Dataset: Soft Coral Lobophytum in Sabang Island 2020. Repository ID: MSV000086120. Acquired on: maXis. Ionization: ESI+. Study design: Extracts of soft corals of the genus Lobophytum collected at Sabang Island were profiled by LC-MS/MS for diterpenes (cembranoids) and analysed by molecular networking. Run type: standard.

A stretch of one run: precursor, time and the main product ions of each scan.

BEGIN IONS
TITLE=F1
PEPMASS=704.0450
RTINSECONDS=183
90.9410 2
308.8137 2
355.1735 6
355.2171 8
356.1886 3
357.1933 8
358.2047 4
359.2130 4
369.1581 4
371.1773 12
372.1749 4
373.1960 5
374.1913 2
387.1703 4
388.1792 3
389.1845 5
390.1892 4
448.8408 2
602.0257 3
603.0235 2
629.4177 3
644.0115 100
645.0087 17
END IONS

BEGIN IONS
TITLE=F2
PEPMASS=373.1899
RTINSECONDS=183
93.0366 11
105.0405 6
107.0540 5
118.9501 8
120.9491 6
133.0796 5
184.9352 5
247.9184 8
269.9259 5
271.9670 6
297.9784 6
339.1920 7
341.1605 5
355.9431 10
371.1730 62
373.1890 100
END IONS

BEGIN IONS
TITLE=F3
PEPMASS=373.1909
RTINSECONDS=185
58.9236 3
84.0460 3
100.9400 5
120.9517 4
135.8427 3
194.9126 3
230.9245 4
247.9148 8
248.9025 3
257.1383 4
288.9613 6
299.1860 4
313.1264 3
332.2450 3
371.1745 44
373.1902 100
END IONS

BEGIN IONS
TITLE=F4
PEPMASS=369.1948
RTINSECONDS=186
95.0564 16
105.0450 17
123.0881 18
124.0571 24
175.1223 16
179.0475 37
182.0638 16
206.9042 43
214.0318 17
217.0690 19
224.9223 22
288.9775 22
293.8991 16
297.9684 24
327.1441 38
331.9445 18
367.1505 19
367.1964 28
369.1984 100
END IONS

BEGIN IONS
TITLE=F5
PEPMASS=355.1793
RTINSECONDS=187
90.9436 7
123.0515 6
131.0619 4
144.9673 4
162.9769 5
171.0980 5
353.1625 4
355.1806 100
END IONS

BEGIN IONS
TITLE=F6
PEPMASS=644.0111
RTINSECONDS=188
274.9040 8
277.1390 5
288.9124 5
295.1415 8
300.8992 6
301.1981 5
318.8651 5
325.1649 5
325.2056 20
326.2076 11
327.2199 43
329.1618 5
339.1865 28
341.2026 5
343.2147 8
373.1892 6
632.7829 5
644.0106 100
END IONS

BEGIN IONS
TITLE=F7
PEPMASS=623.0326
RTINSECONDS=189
331.9444 6
351.9516 5
393.9630 12
413.9701 8
415.9669 9
455.9836 13
457.9785 4
475.9897 13
477.9863 28
540.0037 69
541.0057 7
558.0159 20
623.0320 100
END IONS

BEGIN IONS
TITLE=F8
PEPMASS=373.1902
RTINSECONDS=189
188.0262 4
229.0665 3
229.1036 4
243.0848 4
257.1006 4
269.1374 2
272.1258 2
285.0970 9
286.1050 2
311.1493 5
313.1292 5
315.1479 4
327.1462 100
328.1504 20
329.1586 2
341.1629 40
342.1644 5
343.1710 2
371.1766 8
373.1890 30
END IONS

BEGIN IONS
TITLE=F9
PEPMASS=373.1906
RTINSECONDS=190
188.0245 2
229.0671 4
229.1031 5
255.0837 2
257.0984 2
272.1247 2
285.0966 7
313.1300 5
315.1456 3
327.1465 100
328.1501 21
341.1632 32
342.1670 6
371.1736 3
373.1914 22
END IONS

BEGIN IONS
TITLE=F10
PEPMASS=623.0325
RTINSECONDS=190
289.9325 5
331.9442 7
351.9507 6
353.9481 4
393.9635 14
395.9583 3
413.9714 9
415.9660 9
455.9828 14
457.9786 6
475.9903 13
477.9854 30
540.0043 72
541.0084 7
558.0154 23
623.0316 100
END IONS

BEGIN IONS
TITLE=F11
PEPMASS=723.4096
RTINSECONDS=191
272.1249 2
327.1469 22
328.1506 5
341.1634 5
371.1751 5
373.1908 100
374.1947 22
375.1970 3
END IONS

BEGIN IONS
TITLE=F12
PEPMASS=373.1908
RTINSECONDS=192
229.0667 4
229.1029 4
255.0841 3
257.0999 2
285.0975 5
313.1297 6
315.1459 3
327.1463 100
328.1500 21
329.1522 3
341.1623 31
342.1670 7
373.1912 18
END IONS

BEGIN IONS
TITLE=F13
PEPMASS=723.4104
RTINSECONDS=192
272.1251 2
327.1467 24
328.1501 5
341.1633 5
371.1757 7
373.1906 100
374.1938 24
375.1963 3
END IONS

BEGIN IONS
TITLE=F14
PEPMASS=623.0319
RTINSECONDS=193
289.9302 4
331.9432 7
351.9522 5
393.9638 14
413.9701 9
415.9666 9
455.9825 12
457.9798 4
475.9906 15
477.9849 27
478.9884 4
540.0034 72
541.0042 10
558.0156 21
623.0314 100
END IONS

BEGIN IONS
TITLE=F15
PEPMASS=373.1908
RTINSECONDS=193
188.0242 2
229.0670 4
229.1028 4
243.0850 2
257.0982 3
285.0973 6
313.1304 5
315.1438 4
327.1465 100
328.1505 19
329.1523 3
341.1634 37
342.1672 6
355.1763 2
371.1759 6
373.1898 26
END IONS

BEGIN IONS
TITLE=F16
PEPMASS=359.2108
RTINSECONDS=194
162.0810 1
173.1134 1
178.8728 1
210.1238 1
214.9024 1
339.1881 1
341.1958 1
357.1971 22
359.2095 100
END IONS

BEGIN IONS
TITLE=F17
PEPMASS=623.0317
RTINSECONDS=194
289.9317 6
331.9445 7
351.9507 6
353.9460 3
393.9642 15
395.9595 3
413.9707 9
415.9667 10
455.9835 13
457.9799 4
475.9903 15
477.9853 27
540.0035 72
541.0078 10
558.0147 22
623.0317 100
END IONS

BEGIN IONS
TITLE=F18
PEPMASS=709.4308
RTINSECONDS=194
272.1215 2
313.1298 2
327.1462 22
328.1496 6
341.1642 7
355.1784 7
355.2134 3
356.1845 4
357.1948 39
358.1992 9
359.2114 65
360.2178 13
361.2172 5
371.1770 33
372.1772 6
373.1904 100
374.1949 22
375.2010 4
389.1824 2
END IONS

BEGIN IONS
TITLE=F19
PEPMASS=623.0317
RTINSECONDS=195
289.9307 6
331.9431 10
351.9521 6
353.9461 4
393.9636 19
413.9708 9
415.9673 10
455.9829 16
457.9788 4
475.9894 19
477.9856 33
478.9825 4
540.0033 79
541.0071 9
558.0153 26
623.0314 100
END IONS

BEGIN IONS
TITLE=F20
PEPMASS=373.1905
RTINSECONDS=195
106.0082 4
149.0308 3
161.0368 3
175.0514 5
188.0229 4
189.0322 3
189.0698 10
190.0744 3
203.0854 4
229.0656 4
229.1041 4
243.0846 2
247.1127 3
255.0839 2
257.1026 2
259.1157 37
259.1504 8
260.1212 4
269.1384 4
273.1312 6
285.0997 11
285.1364 4
313.1289 19
314.1385 4
315.1391 4
325.1264 3
327.1462 100
328.1478 11
329.1574 4
341.1626 34
342.1669 10
355.1777 5
356.1883 7
357.1863 3
371.1779 16
373.1893 43
END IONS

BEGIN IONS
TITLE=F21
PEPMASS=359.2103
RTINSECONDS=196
357.1948 100
359.2096 14
END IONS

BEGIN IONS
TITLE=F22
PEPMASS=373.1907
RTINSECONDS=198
105.0418 5
147.0158 5
175.0479 5
177.0638 4
189.0706 9
192.8878 5
194.9163 5
203.0856 18
229.0645 5
229.1013 5
245.1356 9
250.9240 5
257.1380 24
258.1050 5
259.1148 36
271.1131 5
273.1341 48
274.1315 6
285.0934 6
285.1325 11
286.1366 6
301.1324 5
313.1294 25
314.1335 9
327.1442 50
327.1819 12
328.1470 9
328.1885 5
339.1866 6
341.1634 48
342.1604 9
343.1763 6
355.1823 13
356.1803 5
371.1754 64
373.1899 100
END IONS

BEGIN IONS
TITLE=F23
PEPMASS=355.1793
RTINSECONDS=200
133.0771 1
147.0855 1
203.0881 1
219.1259 1
293.1234 1
300.0064 1
309.1667 1
313.1292 1
314.1321 1
327.1841 1
355.1787 100
END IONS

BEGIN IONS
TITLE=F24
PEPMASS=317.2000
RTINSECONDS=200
81.0359 23
91.0212 38
93.0381 29
95.0543 26
105.0394 57
107.0558 46
109.0725 19
117.0424 21
119.0568 100
121.0731 39
123.0530 23
129.0418 17
131.0589 50
133.0747 39
135.0535 22
135.0902 26
143.0600 47
145.0745 54
147.0560 23
147.0925 38
149.0722 29
155.0617 24
156.0695 18
157.0781 53
159.0934 34
161.0733 53
161.1085 17
169.0790 32
171.0948 33
173.0748 20
173.1120 36
175.0886 22
177.0705 31
181.0824 18
183.0945 20
211.1323 21
END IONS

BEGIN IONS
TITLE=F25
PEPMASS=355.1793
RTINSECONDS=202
109.0346 1
133.0792 1
156.0618 1
159.0922 1
203.0882 1
206.9102 1
220.9181 1
259.1118 1
313.1289 2
353.1590 1
355.1795 100
END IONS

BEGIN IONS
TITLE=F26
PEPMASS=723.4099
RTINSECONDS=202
158.9384 3
175.0546 4
189.0650 4
203.0835 24
203.1193 3
221.0977 6
233.1341 3
257.1379 7
259.1169 5
273.1335 16
274.1357 3
301.1282 5
313.1325 11
341.1641 11
342.1714 6
342.2049 3
343.1761 7
355.1398 4
355.1796 67
356.1850 24
357.1932 9
358.2049 4
371.1743 28
372.1533 4
372.1825 6
373.1913 100
374.1913 22
375.1713 7
387.1890 5
389.1861 23
390.1905 5
405.1878 3
409.1888 3
624.0855 3
691.3802 5
721.3890 7
END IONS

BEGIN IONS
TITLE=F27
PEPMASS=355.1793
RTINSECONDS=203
80.9154 2
90.9448 1
149.0672 1
224.9187 1
232.9113 1
243.0812 1
294.8829 2
353.1639 11
355.1789 100
END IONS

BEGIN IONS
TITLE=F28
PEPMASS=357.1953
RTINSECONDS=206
145.0727 3
178.8660 3
199.1286 4
238.9367 3
259.1194 6
259.1634 3
286.1351 3
313.1291 5
355.1785 62
357.1945 100
END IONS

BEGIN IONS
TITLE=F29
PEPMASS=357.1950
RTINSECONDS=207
161.0370 3
198.8504 2
202.0857 3
262.9224 2
355.1784 67
355.2164 16
357.1945 100
END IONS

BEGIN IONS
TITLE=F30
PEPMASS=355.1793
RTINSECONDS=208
90.9333 1
119.0584 1
133.0720 1
145.0752 2
179.0132 1
193.0691 1
228.9546 1
259.1247 1
286.1112 1
311.1859 1
325.1701 1
353.1567 4
355.1788 100
END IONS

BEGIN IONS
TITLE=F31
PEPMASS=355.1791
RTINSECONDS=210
135.0882 1
144.9649 1
145.0755 1
159.0902 1
160.9024 1
162.8979 2
260.1181 1
269.1322 1
313.1278 3
339.1798 1
355.1786 100
END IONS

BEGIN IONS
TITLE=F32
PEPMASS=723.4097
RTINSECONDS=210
175.0518 4
203.0846 9
204.0924 3
221.1026 3
245.1380 3
255.1229 3
259.1131 9
271.1025 3
273.1230 3
274.1434 4
285.1294 4
286.1422 3
301.1302 3
325.2077 4
327.1829 3
329.1295 4
331.1785 5
341.1621 3
342.1701 9
343.1769 4
350.8682 3
355.1800 62
356.1828 25
357.1967 12
369.1581 4
371.1729 38
372.1780 9
373.1910 100
374.1953 18
375.2028 4
387.1641 3
389.1140 3
389.1880 15
390.1854 6
622.0276 3
721.3906 5
END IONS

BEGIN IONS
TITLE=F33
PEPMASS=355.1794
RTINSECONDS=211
109.0341 2
117.0394 2
133.0703 1
139.0511 1
158.0797 2
223.0055 1
232.9257 1
237.0711 2
240.0284 1
259.1145 5
313.1309 2
353.1631 2
355.1790 100
END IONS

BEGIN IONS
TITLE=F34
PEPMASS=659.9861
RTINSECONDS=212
226.9333 3
272.1328 3
323.1827 5
325.2012 5
327.2202 5
329.1590 3
339.1862 5
341.1996 9
342.2021 11
343.1807 5
343.2157 6
345.1878 5
345.2290 6
355.1798 100
356.1801 22
357.1954 38
358.2040 5
359.2185 5
371.1869 3
373.1927 7
387.1319 4
425.0880 4
END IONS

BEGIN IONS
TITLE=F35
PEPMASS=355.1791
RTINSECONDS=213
95.0540 1
109.0705 1
145.0741 1
159.0948 1
214.1114 1
230.9316 1
243.1181 1
259.1157 1
308.3453 1
312.8968 1
353.1627 2
355.1790 100
END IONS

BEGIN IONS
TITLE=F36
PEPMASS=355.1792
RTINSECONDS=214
90.9420 3
141.9049 2
181.0591 2
214.8961 2
218.9644 2
220.8898 2
259.1162 2
310.9081 2
339.1855 2
353.1582 6
353.1989 2
355.1793 100
END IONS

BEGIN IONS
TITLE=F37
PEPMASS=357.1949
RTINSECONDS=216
163.0527 2
170.0856 2
330.9178 3
341.1666 2
355.1792 21
355.2132 13
357.1945 100
END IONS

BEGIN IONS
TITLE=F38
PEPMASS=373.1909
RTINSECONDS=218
229.0670 2
229.1029 5
313.1306 3
327.1464 100
328.1499 19
341.1630 37
342.1667 8
355.1790 2
373.1898 6
END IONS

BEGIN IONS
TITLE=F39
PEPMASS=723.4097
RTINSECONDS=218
190.0754 3
229.1027 4
272.1255 9
327.1463 40
328.1516 9
341.1614 10
342.1654 3
355.1798 4
357.1978 3
371.1749 14
372.1796 4
373.1902 100
374.1939 23
375.1968 2
389.1803 2
END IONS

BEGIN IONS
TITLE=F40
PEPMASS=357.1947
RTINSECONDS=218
98.9527 3
138.1027 3
145.0747 2
238.9420 2
252.0488 2
355.1797 19
355.2165 13
357.1949 100
END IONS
